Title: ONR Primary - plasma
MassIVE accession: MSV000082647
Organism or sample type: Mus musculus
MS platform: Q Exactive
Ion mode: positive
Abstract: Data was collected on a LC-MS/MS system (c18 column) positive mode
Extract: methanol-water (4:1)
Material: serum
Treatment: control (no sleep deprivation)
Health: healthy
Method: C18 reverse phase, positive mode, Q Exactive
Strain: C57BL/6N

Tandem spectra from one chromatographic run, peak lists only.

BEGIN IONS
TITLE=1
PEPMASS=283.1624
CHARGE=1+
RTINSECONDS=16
166.084 999
140.068 544
283.162 110
167.087 30
END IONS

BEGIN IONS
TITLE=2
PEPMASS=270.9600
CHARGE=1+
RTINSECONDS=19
80.948 999
234.981 239
212.999 146
214.006 102
212.975 91
140.068 91
62.982 44
243.003 36
85.028 32
END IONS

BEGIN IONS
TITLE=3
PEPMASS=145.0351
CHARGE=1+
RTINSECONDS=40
122.019 999
84.960 736
121.966 539
145.035 196
100.112 194
62.929 118
102.970 88
97.008 71
103.955 57
136.035 49
85.028 44
125.986 43
104.008 41
END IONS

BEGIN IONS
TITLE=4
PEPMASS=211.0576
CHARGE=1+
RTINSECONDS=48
152.107 999
113.964 923
193.930 904
188.924 571
128.951 342
170.913 287
72.937 125
146.961 122
211.058 117
192.102 117
131.974 108
187.917 93
88.952 91
56.965 83
END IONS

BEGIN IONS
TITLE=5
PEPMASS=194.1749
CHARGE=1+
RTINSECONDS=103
135.044 999
58.066 332
109.959 134
111.968 120
136.047 57
107.049 45
170.973 43
141.970 42
129.979 33
71.952 32
108.961 31
END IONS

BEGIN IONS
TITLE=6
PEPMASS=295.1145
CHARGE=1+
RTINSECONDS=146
295.115 999
138.022 101
230.070 84
232.134 65
84.960 53
248.081 49
220.982 45
120.081 42
END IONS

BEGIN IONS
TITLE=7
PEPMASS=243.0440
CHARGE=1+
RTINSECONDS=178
197.012 999
215.023 308
179.001 282
220.028 239
105.033 141
220.993 113
160.991 55
211.027 54
198.016 32
END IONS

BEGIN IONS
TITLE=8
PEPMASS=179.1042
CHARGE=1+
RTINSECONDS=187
56.965 999
97.991 568
116.002 197
139.018 91
155.975 65
179.105 42
END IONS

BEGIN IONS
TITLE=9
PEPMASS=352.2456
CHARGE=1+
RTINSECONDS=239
352.250 999
334.235 68
300.359 46
167.987 42
249.262 42
148.168 40
335.180 38
124.113 37
231.040 36
63.962 29
END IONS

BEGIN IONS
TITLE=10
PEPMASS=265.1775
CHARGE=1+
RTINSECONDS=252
265.177 999
95.049 30
109.065 28
81.070 25
121.101 22
107.085 21
209.083 21
232.169 20
73.029 19
93.070 17
END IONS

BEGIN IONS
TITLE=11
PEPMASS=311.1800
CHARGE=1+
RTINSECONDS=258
311.182 999
289.059 97
288.927 90
123.116 87
156.076 84
270.918 79
95.086 76
67.054 74
121.101 74
242.986 73
84.960 71
293.211 68
95.049 67
93.070 64
END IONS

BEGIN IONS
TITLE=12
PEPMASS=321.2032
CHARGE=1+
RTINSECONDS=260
321.203 999
257.068 32
257.105 30
295.165 22
252.874 22
85.065 18
65.085 17
79.923 16
END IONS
